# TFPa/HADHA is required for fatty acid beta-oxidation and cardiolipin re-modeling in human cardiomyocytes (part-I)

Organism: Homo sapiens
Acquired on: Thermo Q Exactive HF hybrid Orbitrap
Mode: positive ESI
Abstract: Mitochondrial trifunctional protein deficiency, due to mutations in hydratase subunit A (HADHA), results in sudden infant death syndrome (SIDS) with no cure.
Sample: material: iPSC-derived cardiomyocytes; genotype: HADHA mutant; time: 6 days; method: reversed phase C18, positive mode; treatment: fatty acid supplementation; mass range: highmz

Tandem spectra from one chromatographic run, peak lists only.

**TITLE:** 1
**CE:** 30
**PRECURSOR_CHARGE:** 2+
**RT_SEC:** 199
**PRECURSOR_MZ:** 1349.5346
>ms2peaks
100.8121 = 0.037
907.3485 = 1.000
908.3517 = 0.474
909.3553 = 0.057

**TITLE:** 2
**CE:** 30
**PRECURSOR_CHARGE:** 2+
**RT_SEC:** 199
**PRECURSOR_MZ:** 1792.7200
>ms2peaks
100.8121 = 0.035
100.9235 = 0.020
907.3488 = 1.000
908.3517 = 0.564
909.3549 = 0.077

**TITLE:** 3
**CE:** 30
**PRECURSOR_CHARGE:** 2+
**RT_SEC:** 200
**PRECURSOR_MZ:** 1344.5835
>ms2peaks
83.0490 = 0.067
91.0541 = 0.320
119.0853 = 0.940
120.0886 = 0.057
377.0543 = 0.098
571.1637 = 0.126
611.1949 = 0.057
649.2105 = 0.191
650.2141 = 0.048
689.2418 = 0.256
690.2446 = 0.069
729.2731 = 0.069
767.2881 = 0.263
768.2916 = 0.088
807.3197 = 0.209
808.3225 = 0.073
885.3663 = 1.000
886.3694 = 0.417

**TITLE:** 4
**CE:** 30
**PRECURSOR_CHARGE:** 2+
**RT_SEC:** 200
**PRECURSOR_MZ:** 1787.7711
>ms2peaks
83.0490 = 0.056
91.0541 = 0.321
119.0853 = 0.850
120.0886 = 0.063
377.0543 = 0.088
571.1636 = 0.111
649.2103 = 0.180
650.2134 = 0.061
689.2416 = 0.233
690.2449 = 0.086
729.2737 = 0.058
767.2880 = 0.257
768.2914 = 0.116
807.3196 = 0.184
808.3226 = 0.099
885.3662 = 1.000
886.3693 = 0.612
887.3719 = 0.067

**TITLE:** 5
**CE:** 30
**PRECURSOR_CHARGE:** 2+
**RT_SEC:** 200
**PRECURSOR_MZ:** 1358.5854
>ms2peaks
91.0542 = 0.164
98.3698 = 0.036
119.0855 = 0.507
377.0552 = 0.048
571.1643 = 0.080
611.1949 = 0.041
649.2115 = 0.132
650.2147 = 0.039
689.2424 = 0.181
729.2751 = 0.048
767.2891 = 0.268
768.2908 = 0.087
807.3208 = 0.190
808.3251 = 0.070
885.3671 = 1.000
886.3705 = 0.449
887.3687 = 0.037
930.4228 = 0.046

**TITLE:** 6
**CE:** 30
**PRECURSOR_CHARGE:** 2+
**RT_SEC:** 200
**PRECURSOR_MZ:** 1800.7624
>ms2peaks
91.0542 = 0.122
119.0855 = 0.336
377.0547 = 0.036
571.1632 = 0.060
649.2107 = 0.121
650.2156 = 0.039
689.2426 = 0.150
690.2460 = 0.053
729.2745 = 0.041
767.2890 = 0.217
768.2918 = 0.091
807.3210 = 0.161
808.3253 = 0.073
885.3669 = 1.000
886.3703 = 0.499
887.3721 = 0.065
930.4251 = 0.088
931.4296 = 0.047

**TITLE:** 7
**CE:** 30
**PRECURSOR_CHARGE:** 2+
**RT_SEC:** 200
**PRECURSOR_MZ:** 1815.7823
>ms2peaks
74.0964 = 0.043
91.0542 = 0.151
119.0855 = 0.474
377.0537 = 0.050
571.1640 = 0.075
649.2114 = 0.118
650.2162 = 0.058
689.2418 = 0.173
690.2478 = 0.085
729.2728 = 0.048
767.2886 = 0.203
768.2918 = 0.134
807.3207 = 0.142
808.3218 = 0.099
885.3672 = 1.000
886.3710 = 0.844
930.4250 = 0.202
931.4292 = 0.187

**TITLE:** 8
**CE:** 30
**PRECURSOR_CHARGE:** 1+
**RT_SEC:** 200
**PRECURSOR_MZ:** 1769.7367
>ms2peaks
83.0491 = 0.092
91.0542 = 0.443
119.0855 = 1.000
120.0888 = 0.091
377.0549 = 0.094
571.1636 = 0.096
611.1955 = 0.041
649.2108 = 0.128
650.2144 = 0.069
689.2419 = 0.177
690.2451 = 0.095
729.2720 = 0.046
767.2883 = 0.190
768.2925 = 0.132
807.3203 = 0.130
808.3232 = 0.105
885.3668 = 0.636
886.3702 = 0.617

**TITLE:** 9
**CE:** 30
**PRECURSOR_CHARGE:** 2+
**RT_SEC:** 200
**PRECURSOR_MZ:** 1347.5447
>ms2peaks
91.0542 = 0.229
119.0855 = 0.634
120.0888 = 0.106
377.0548 = 0.062
571.1652 = 0.067
649.2117 = 0.111
689.2421 = 0.139
690.2459 = 0.086
767.2888 = 0.153
768.2920 = 0.097
807.3209 = 0.113
808.3235 = 0.079
885.3670 = 0.554
886.3703 = 0.453
887.3732 = 0.271
888.3769 = 0.152
907.3484 = 1.000
908.3517 = 0.420

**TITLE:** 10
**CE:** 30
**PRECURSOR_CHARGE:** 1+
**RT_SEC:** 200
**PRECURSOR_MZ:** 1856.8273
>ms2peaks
88.1121 = 1.000
89.1153 = 0.045

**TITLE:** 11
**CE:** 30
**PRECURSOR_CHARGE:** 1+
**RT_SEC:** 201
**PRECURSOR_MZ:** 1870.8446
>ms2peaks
85.1010 = 0.024
102.1277 = 1.000
103.1310 = 0.049
304.1969 = 0.025

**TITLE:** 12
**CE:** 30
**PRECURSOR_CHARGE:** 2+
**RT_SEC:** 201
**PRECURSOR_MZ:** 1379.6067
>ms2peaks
88.1121 = 0.824
91.0544 = 0.174
119.0856 = 0.493
304.2042 = 0.121
377.0551 = 0.044
571.1612 = 0.117
649.2113 = 0.083
689.2389 = 0.123
711.4464 = 0.031
767.2880 = 0.156
768.2954 = 0.040
807.3168 = 0.124
885.3683 = 1.000
886.3697 = 0.381
887.3519 = 0.032
907.3596 = 0.141
908.3463 = 0.098
969.3122 = 0.035

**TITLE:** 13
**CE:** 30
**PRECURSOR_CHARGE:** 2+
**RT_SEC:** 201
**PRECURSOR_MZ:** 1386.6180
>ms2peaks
85.1012 = 0.135
91.0543 = 0.158
98.3703 = 0.033
102.1278 = 0.875
119.0855 = 0.484
304.1873 = 0.040
304.2278 = 0.071
342.2491 = 0.030
571.1635 = 0.053
649.2086 = 0.119
689.2454 = 0.169
729.2661 = 0.043
767.2892 = 0.227
768.2859 = 0.035
807.3177 = 0.151
885.3662 = 1.000
886.3731 = 0.360
2103.4639 = 0.029

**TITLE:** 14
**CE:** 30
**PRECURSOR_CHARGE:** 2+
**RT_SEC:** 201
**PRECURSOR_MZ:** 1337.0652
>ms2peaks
91.0543 = 0.159
119.0855 = 0.455
120.0887 = 0.048
304.2099 = 0.061
377.0522 = 0.048
571.1652 = 0.056
649.2083 = 0.116
650.2101 = 0.028
689.2396 = 0.148
690.2478 = 0.089
729.2715 = 0.028
767.2889 = 0.211
768.2943 = 0.134
807.3212 = 0.173
808.3151 = 0.107
885.3666 = 1.000
886.3704 = 0.690
887.3771 = 0.162

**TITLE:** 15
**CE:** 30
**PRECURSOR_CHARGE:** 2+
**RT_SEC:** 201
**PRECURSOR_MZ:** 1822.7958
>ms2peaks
88.1120 = 0.698
91.0541 = 0.079
119.0855 = 0.255
304.1945 = 0.049
649.2094 = 0.072
689.2377 = 0.111
767.2884 = 0.152
768.2874 = 0.047
807.3196 = 0.125
885.3674 = 1.000
886.3690 = 0.403
887.3760 = 0.078
907.3483 = 0.488
908.3526 = 0.359
909.3549 = 0.153
967.3003 = 0.074
969.3131 = 0.060
972.4689 = 0.061

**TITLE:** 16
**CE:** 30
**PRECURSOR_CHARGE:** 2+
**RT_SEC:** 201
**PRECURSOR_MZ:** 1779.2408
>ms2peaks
96.6835 = 0.187
126.2607 = 0.197
129.7563 = 0.182
134.2263 = 0.189
153.3729 = 0.218
166.0243 = 0.183
217.6125 = 0.198
278.7874 = 0.225
304.2194 = 1.000
631.5579 = 0.213
658.3192 = 0.214
720.7696 = 0.232
807.3222 = 0.234
885.3591 = 0.427
886.3661 = 0.296
907.3433 = 0.454
1753.7948 = 0.252
3054.7124 = 0.269

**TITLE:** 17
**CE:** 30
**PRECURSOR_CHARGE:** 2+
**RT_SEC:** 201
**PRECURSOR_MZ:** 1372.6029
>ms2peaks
74.0965 = 0.213
91.0544 = 0.144
119.0855 = 0.410
304.1952 = 0.158
496.5031 = 0.033
571.1599 = 0.034
649.2106 = 0.099
689.2381 = 0.150
713.9452 = 0.042
729.2768 = 0.042
767.2885 = 0.164
807.3166 = 0.164
885.1802 = 0.041
885.3674 = 1.000
886.3698 = 0.402
907.3455 = 0.034
930.4255 = 0.102
1980.5494 = 0.035

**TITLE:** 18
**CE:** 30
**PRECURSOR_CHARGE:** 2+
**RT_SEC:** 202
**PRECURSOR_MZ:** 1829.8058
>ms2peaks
85.1011 = 0.090
91.0542 = 0.128
102.1277 = 0.771
119.0858 = 0.279
304.2104 = 0.121
571.1611 = 0.049
649.2073 = 0.085
650.2114 = 0.045
689.2401 = 0.132
767.2910 = 0.228
768.2883 = 0.051
807.3127 = 0.129
808.3203 = 0.049
885.3649 = 1.000
886.3702 = 0.522
907.3502 = 0.401
908.3568 = 0.224
986.4771 = 0.045

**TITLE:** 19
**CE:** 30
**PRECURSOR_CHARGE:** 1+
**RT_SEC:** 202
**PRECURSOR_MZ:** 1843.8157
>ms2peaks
74.0965 = 1.000
81.2201 = 0.103
102.1276 = 0.170
119.0854 = 0.129
197.1547 = 0.100
304.1905 = 0.520
304.2335 = 0.328
372.3512 = 0.100
398.2465 = 0.096
540.1367 = 0.112
713.9700 = 0.190
815.2084 = 0.116
830.2817 = 0.116
885.3644 = 0.211
886.3623 = 0.156
907.3419 = 0.423

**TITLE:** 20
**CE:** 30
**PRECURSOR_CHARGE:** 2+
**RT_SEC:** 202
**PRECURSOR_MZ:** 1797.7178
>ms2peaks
77.1537 = 0.159
99.7108 = 0.161
100.9638 = 0.176
105.4903 = 0.155
119.0851 = 0.246
146.8943 = 0.168
267.8391 = 0.197
283.0387 = 0.177
283.9116 = 0.175
304.1988 = 0.915
503.9133 = 0.186
713.9472 = 0.481
885.3529 = 1.000
907.3428 = 0.832
908.3521 = 0.380
909.3445 = 0.240
923.3149 = 0.300
1271.9243 = 0.198

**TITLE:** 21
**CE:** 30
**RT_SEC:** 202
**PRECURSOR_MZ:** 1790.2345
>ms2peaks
91.0542 = 0.148
100.8120 = 0.034
119.0855 = 0.340
120.0886 = 0.036
571.1603 = 0.046
649.2090 = 0.084
689.2450 = 0.090
690.2440 = 0.047
767.2885 = 0.117
768.2914 = 0.079
807.3199 = 0.088
808.3256 = 0.058
885.3663 = 0.568
886.3709 = 0.390
887.3735 = 0.133
907.3486 = 1.000
908.3517 = 0.510
909.3564 = 0.080

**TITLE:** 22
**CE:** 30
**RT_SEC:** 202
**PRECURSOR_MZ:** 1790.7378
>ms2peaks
91.0542 = 0.168
119.0855 = 0.403
120.0891 = 0.056
304.1992 = 0.052
649.2124 = 0.080
650.2101 = 0.048
689.2368 = 0.103
767.2874 = 0.102
768.2917 = 0.098
807.3169 = 0.079
808.3204 = 0.059
885.3666 = 0.438
886.3708 = 0.435
887.3777 = 0.194
888.3699 = 0.056
907.3481 = 1.000
908.3514 = 0.812
909.3562 = 0.212

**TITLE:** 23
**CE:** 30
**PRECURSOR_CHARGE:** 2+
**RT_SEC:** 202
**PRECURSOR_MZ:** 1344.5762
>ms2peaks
85.5480 = 0.056
91.0542 = 0.053
102.3302 = 0.060
119.0854 = 0.396
182.8754 = 0.049
304.2252 = 0.269
342.5520 = 0.053
419.5534 = 0.049
453.0847 = 0.047
456.9944 = 0.049
649.2100 = 0.079
689.2386 = 0.077
713.8103 = 0.074
767.2869 = 0.216
807.3100 = 0.079
885.3680 = 1.000
886.3738 = 0.473
1804.6411 = 0.061

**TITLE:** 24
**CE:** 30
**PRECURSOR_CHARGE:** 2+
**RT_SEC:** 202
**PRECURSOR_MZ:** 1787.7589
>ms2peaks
81.8558 = 0.050
119.0857 = 0.371
138.0663 = 0.056
171.3880 = 0.055
219.2428 = 0.057
304.2040 = 0.382
649.2083 = 0.100
689.2388 = 0.239
713.9692 = 0.070
767.2911 = 0.095
807.3146 = 0.130
847.0546 = 0.057
885.3667 = 1.000
886.3669 = 0.762
907.3378 = 0.295
908.3508 = 0.101
1642.6852 = 0.071

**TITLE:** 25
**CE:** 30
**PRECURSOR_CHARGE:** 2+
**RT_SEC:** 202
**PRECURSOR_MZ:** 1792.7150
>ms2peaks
100.8125 = 0.028
100.8196 = 0.020
304.2116 = 0.067
907.3494 = 1.000
908.3531 = 0.665
909.3593 = 0.077

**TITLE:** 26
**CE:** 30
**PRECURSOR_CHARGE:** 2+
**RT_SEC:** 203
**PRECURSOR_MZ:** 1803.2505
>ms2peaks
77.8532 = 0.066
82.9174 = 0.058
119.0844 = 0.058
160.5439 = 0.067
165.0404 = 0.063
190.9648 = 0.063
304.1987 = 0.255
344.5592 = 0.064
454.6078 = 0.067
609.8226 = 0.062
668.3326 = 0.069
766.8861 = 0.065
885.3635 = 0.245
886.3548 = 0.075
907.3483 = 1.000
908.3493 = 0.565
909.3456 = 0.089
1466.7185 = 0.072

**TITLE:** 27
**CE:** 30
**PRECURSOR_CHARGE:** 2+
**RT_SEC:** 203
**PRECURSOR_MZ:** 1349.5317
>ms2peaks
70.5704 = 0.022
81.9121 = 0.022
199.6113 = 0.025
304.1950 = 0.111
304.2350 = 0.049
307.6286 = 0.024
311.7636 = 0.026
321.5509 = 0.029
335.2942 = 0.024
362.0291 = 0.024
713.8470 = 0.032
907.1590 = 0.041
907.3489 = 1.000
908.3564 = 0.461
909.3520 = 0.040

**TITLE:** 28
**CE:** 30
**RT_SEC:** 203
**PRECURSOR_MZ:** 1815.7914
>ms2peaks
70.0480 = 0.182
92.9606 = 0.202
95.4266 = 0.195
97.6489 = 0.189
119.0854 = 0.290
130.9613 = 0.189
137.0592 = 0.204
205.8503 = 0.197
304.2035 = 1.000
433.6402 = 0.189
446.2541 = 0.186
710.8848 = 0.272
885.3605 = 0.385

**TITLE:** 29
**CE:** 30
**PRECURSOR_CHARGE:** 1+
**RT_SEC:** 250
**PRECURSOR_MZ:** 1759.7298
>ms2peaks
99.0350 = 0.037
99.1465 = 0.036
304.2107 = 0.033
415.1430 = 0.064
499.1981 = 0.030
891.3544 = 1.000
892.3575 = 0.965

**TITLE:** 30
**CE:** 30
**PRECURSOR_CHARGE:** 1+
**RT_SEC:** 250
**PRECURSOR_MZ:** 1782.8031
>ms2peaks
83.0493 = 0.038
91.0542 = 0.234
96.5923 = 0.041
119.0855 = 0.775
120.0889 = 0.069
223.0519 = 0.049
226.9861 = 0.100
263.0824 = 0.066
341.1283 = 0.082
395.2380 = 0.075
539.1726 = 0.064
633.2154 = 0.069
634.2168 = 0.039
673.2396 = 0.058
751.2962 = 0.080
752.2927 = 0.048
869.3720 = 1.000
870.3755 = 0.964

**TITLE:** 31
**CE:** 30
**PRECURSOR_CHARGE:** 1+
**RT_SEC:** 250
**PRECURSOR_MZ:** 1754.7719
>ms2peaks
91.0542 = 0.332
119.0855 = 1.000
120.0889 = 0.082
223.0517 = 0.074
226.9867 = 0.054
263.0833 = 0.125
277.1582 = 0.050
341.1301 = 0.116
395.2371 = 0.096
555.1706 = 0.047
633.2164 = 0.088
634.2143 = 0.044
673.2482 = 0.079
751.2934 = 0.096
752.2996 = 0.065
791.3232 = 0.045
869.3723 = 0.674
870.3758 = 0.691

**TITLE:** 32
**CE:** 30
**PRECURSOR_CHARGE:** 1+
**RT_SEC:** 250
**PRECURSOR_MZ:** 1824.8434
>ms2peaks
88.1121 = 1.000
89.1153 = 0.044
119.0856 = 0.046
304.2175 = 0.028
869.3751 = 0.060
870.3737 = 0.050

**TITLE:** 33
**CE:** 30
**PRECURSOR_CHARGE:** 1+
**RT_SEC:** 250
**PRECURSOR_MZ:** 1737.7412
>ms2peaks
83.0491 = 0.055
91.0542 = 0.387
119.0855 = 1.000
120.0888 = 0.083
223.0516 = 0.063
226.9868 = 0.157
263.0830 = 0.096
341.1297 = 0.093
395.2371 = 0.086
539.1739 = 0.091
633.2169 = 0.080
634.2202 = 0.045
673.2491 = 0.064
751.2941 = 0.119
752.2979 = 0.078
791.3279 = 0.051
869.3726 = 0.916
870.3759 = 0.918

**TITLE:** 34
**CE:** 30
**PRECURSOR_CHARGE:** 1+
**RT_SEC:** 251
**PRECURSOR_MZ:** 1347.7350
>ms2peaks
99.0349 = 0.032
304.2176 = 0.036
415.1445 = 0.027
891.3543 = 1.000

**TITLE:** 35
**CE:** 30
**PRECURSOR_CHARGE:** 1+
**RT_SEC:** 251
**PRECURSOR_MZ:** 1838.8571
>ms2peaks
85.1012 = 0.033
102.1278 = 1.000
103.1311 = 0.051
119.0856 = 0.055
869.3730 = 0.106
870.3782 = 0.093

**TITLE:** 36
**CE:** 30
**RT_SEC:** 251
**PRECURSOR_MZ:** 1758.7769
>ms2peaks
91.0543 = 0.352
92.0577 = 0.099
119.0855 = 1.000
120.0888 = 0.310
223.0530 = 0.062
263.0833 = 0.105
304.1998 = 0.072
341.1316 = 0.069
396.2410 = 0.064
634.2215 = 0.086
674.2510 = 0.068
752.2930 = 0.071
753.2980 = 0.056
869.3674 = 0.118
870.3775 = 0.429
871.3799 = 0.641
872.3819 = 0.427
873.3836 = 0.118

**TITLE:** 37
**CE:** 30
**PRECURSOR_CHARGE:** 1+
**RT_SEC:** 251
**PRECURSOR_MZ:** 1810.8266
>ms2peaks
71.1235 = 0.043
74.0966 = 1.000
76.1828 = 0.056
81.2375 = 0.047
91.0542 = 0.198
104.0127 = 0.046
119.0856 = 0.543
122.5840 = 0.046
226.9867 = 0.060
304.2103 = 0.285
370.9870 = 0.060
601.6335 = 0.046
869.3795 = 0.497
870.3672 = 0.406

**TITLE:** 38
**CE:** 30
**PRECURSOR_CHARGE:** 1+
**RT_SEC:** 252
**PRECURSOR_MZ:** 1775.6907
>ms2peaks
84.9251 = 0.086
193.0347 = 0.093
304.1936 = 0.339
352.5237 = 0.104
907.3314 = 1.000
908.3305 = 0.890
938.6028 = 0.107

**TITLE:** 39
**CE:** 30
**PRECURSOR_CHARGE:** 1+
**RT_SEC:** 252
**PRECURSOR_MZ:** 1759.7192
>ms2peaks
99.0350 = 0.036
99.1464 = 0.035
415.1426 = 0.040
891.3542 = 1.000
892.3571 = 0.958

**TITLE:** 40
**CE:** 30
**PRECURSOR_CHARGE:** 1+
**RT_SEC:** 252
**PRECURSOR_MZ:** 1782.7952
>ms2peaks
91.0542 = 0.272
119.0855 = 0.905
120.0888 = 0.077
223.0518 = 0.057
226.9869 = 0.105
263.0830 = 0.096
277.1584 = 0.046
341.1303 = 0.100
395.2368 = 0.096
539.1746 = 0.078
555.1695 = 0.045
633.2173 = 0.099
673.2462 = 0.081
751.2946 = 0.078
752.2993 = 0.057
791.3275 = 0.046
869.3724 = 1.000
870.3759 = 0.922

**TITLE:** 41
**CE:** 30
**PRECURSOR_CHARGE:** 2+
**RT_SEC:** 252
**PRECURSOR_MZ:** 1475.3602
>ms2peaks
74.8551 = 0.153
82.9642 = 0.148
86.0964 = 0.232
115.5456 = 0.159
224.4975 = 0.146
268.4990 = 0.168
304.2162 = 1.000
358.3535 = 0.174
441.7748 = 0.156
503.3268 = 0.177
713.9053 = 0.330
741.3644 = 0.225
867.6157 = 0.185
1410.5347 = 0.161
2032.8260 = 0.183
2231.5898 = 0.232

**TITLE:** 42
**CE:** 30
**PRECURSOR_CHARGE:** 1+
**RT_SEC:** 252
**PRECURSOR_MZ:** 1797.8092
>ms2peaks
83.6549 = 0.113
119.0856 = 0.552
168.8602 = 0.120
172.1618 = 0.103
270.9526 = 0.103
304.2076 = 0.539
694.9481 = 0.125
710.8206 = 0.125
719.4036 = 0.112
869.3693 = 1.000
870.3775 = 0.798
1744.2235 = 0.129

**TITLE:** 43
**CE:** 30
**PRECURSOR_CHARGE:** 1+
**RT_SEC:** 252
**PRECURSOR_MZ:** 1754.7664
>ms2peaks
91.0542 = 0.335
119.0855 = 1.000
120.0889 = 0.090
223.0515 = 0.067
226.9865 = 0.048
263.0833 = 0.124
341.1295 = 0.120
395.2375 = 0.116
633.2159 = 0.109
634.2191 = 0.055
673.2484 = 0.086
674.2480 = 0.048
751.2939 = 0.105
752.2985 = 0.095
791.3286 = 0.051
792.3286 = 0.048
869.3721 = 0.852
870.3751 = 0.831

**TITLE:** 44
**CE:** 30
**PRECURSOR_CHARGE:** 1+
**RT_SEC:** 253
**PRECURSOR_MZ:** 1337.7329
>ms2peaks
141.0005 = 0.024
198.7826 = 0.026
304.2100 = 0.152
533.2337 = 0.028
713.6709 = 0.038
891.3546 = 0.538
892.3582 = 1.000
902.8203 = 0.025
1012.2744 = 0.023

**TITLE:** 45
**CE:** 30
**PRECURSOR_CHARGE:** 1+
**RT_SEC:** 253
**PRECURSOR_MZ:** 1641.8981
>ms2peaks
91.0541 = 0.223
93.8010 = 0.137
110.1001 = 0.153
110.8855 = 0.152
119.0855 = 0.576
132.9828 = 0.148
170.7245 = 0.156
236.6424 = 0.152
304.2124 = 0.775
337.2744 = 1.000
339.2892 = 0.796
439.3583 = 0.150
580.7917 = 0.171
739.8887 = 0.160
817.4879 = 0.193
869.3683 = 0.865
982.0867 = 0.164
1192.1840 = 0.214

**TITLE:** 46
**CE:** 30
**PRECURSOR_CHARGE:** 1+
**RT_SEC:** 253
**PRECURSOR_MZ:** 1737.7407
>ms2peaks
83.0492 = 0.048
91.0542 = 0.376
119.0855 = 1.000
120.0890 = 0.084
223.0515 = 0.060
226.9866 = 0.157
263.0830 = 0.089
277.1589 = 0.045
341.1302 = 0.091
395.2374 = 0.091
539.1741 = 0.078
633.2167 = 0.070
673.2496 = 0.062
751.2940 = 0.086
752.2960 = 0.065
791.3278 = 0.048
869.3723 = 0.766
870.3758 = 0.768

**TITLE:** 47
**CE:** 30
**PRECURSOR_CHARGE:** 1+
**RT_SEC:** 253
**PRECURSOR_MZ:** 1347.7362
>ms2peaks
99.0351 = 0.037
415.1421 = 0.025
891.3539 = 1.000

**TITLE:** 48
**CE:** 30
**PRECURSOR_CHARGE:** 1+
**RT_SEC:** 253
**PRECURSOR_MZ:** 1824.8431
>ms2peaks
88.1121 = 1.000
89.1154 = 0.045
119.0856 = 0.033
304.2181 = 0.031
869.3802 = 0.039
870.3855 = 0.040

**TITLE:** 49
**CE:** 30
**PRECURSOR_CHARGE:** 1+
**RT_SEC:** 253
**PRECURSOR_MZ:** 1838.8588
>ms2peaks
85.1010 = 0.040
102.1277 = 1.000
103.1311 = 0.061
119.0854 = 0.040
304.1976 = 0.055
869.3796 = 0.097
870.3799 = 0.071

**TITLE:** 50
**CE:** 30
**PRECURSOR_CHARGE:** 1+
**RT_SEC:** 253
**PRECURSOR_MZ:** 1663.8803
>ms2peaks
83.0986 = 0.201
84.2119 = 0.193
120.9662 = 0.382
195.0063 = 0.205
233.0133 = 0.219
304.2224 = 0.937
317.7771 = 0.216
337.2728 = 0.421
339.2869 = 0.464
457.2314 = 0.930
459.2475 = 1.000
460.2529 = 0.238
492.6647 = 0.252
570.4012 = 0.230
710.8632 = 0.329
795.5059 = 0.988
796.5218 = 0.783
1278.0513 = 0.247

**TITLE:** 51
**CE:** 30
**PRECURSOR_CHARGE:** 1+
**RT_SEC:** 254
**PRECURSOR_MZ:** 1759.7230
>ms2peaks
99.0355 = 0.023
304.1917 = 0.066
304.2340 = 0.033
415.1418 = 0.031
713.9218 = 0.024
891.3539 = 1.000
892.3574 = 0.967
1357.0555 = 0.020

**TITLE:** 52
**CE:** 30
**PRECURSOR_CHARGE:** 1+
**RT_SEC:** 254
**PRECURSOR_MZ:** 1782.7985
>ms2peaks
91.0543 = 0.256
108.4871 = 0.083
119.0853 = 0.657
164.8472 = 0.077
210.2376 = 0.079
223.1227 = 0.086
270.6941 = 0.073
272.0837 = 0.102
304.2215 = 0.264
345.7511 = 0.075
395.2366 = 0.092
412.4141 = 0.075
418.7253 = 0.074
470.1729 = 0.071
710.8820 = 0.134
869.3713 = 0.900
870.3679 = 1.000

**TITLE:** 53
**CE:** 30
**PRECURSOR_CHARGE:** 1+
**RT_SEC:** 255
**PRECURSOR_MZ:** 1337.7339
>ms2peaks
112.5789 = 0.041
128.7354 = 0.036
158.4470 = 0.035
163.3524 = 0.037
174.7428 = 0.038
304.2034 = 0.199
710.9976 = 0.046
891.3535 = 1.000

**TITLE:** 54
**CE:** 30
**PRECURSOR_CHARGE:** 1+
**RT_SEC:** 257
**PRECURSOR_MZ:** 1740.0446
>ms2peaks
71.0857 = 0.026
91.0542 = 0.045
134.3792 = 0.026
198.1171 = 0.028
265.0094 = 0.041
283.0188 = 1.000
283.0516 = 0.025
286.9887 = 0.092
304.2197 = 0.109
313.2728 = 0.049
356.6123 = 0.025
588.9531 = 0.035
599.5016 = 0.057
621.4816 = 0.277
731.3339 = 0.028
881.3491 = 0.033
881.5172 = 0.717
1077.5234 = 0.026

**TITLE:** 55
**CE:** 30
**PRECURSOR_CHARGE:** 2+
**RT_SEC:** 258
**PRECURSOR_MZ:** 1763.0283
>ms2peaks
78.4371 = 0.028
89.7564 = 0.029
118.4251 = 0.031
119.5096 = 0.027
283.0183 = 0.096
286.9901 = 1.000
287.9949 = 0.044
304.2145 = 0.152
446.6658 = 0.032
710.7985 = 0.041
881.5070 = 0.047
903.4974 = 0.555
904.4985 = 0.620
1542.9807 = 0.034
1745.9420 = 0.040
1938.2446 = 0.042

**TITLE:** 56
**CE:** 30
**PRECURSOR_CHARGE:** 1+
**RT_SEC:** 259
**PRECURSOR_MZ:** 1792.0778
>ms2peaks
81.0698 = 0.022
91.0539 = 0.022
95.0855 = 0.021
203.0521 = 0.036
265.0078 = 0.024
282.9830 = 0.033
283.0189 = 1.000
283.0459 = 0.022
284.0221 = 0.088
304.2230 = 0.074
339.2884 = 0.025
625.5181 = 0.058
647.4998 = 0.157
648.4998 = 0.106
907.5297 = 0.340
908.5368 = 0.341

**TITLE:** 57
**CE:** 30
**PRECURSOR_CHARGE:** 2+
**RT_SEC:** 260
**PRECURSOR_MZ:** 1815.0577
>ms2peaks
283.0184 = 0.154
286.9903 = 1.000
287.9938 = 0.071
304.2032 = 0.091
305.0009 = 0.056
485.2050 = 0.023
625.5190 = 0.031
713.8750 = 0.024
907.5245 = 0.077
908.5180 = 0.027
929.5129 = 0.680
930.5152 = 0.627

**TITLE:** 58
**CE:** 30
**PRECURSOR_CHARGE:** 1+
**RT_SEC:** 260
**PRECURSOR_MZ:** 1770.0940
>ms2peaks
79.0544 = 0.115
81.0700 = 0.232
83.0857 = 0.108
91.0544 = 0.153
93.0697 = 0.213
95.0856 = 0.217
97.1014 = 0.067
105.0701 = 0.119
107.0856 = 0.058
109.1008 = 0.068
119.0856 = 0.126
121.1012 = 0.057
203.1797 = 0.118
304.2169 = 0.219
339.2897 = 0.557
340.2942 = 0.143
625.5198 = 0.970
626.5219 = 1.000

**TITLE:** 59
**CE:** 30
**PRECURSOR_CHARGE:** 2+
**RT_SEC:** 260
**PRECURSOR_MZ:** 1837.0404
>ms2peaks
142.7161 = 0.020
256.5443 = 0.021
285.2879 = 0.020
286.9552 = 0.039
286.9902 = 1.000
287.9933 = 0.074
304.1967 = 0.081
304.9991 = 0.072
463.2191 = 0.026
485.2002 = 0.024
693.0343 = 0.021
710.8863 = 0.030
929.5110 = 0.247
930.5121 = 0.256
1193.5392 = 0.025
1273.4314 = 0.022
1837.0316 = 0.131
2495.0308 = 0.021

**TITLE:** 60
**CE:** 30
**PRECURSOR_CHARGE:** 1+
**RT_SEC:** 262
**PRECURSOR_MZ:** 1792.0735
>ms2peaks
203.0523 = 0.024
265.0081 = 0.050
283.0190 = 1.000
286.9906 = 0.022
304.2018 = 0.070
339.2893 = 0.076
625.5134 = 0.075
647.5018 = 0.283
907.5297 = 0.788
907.7306 = 0.026
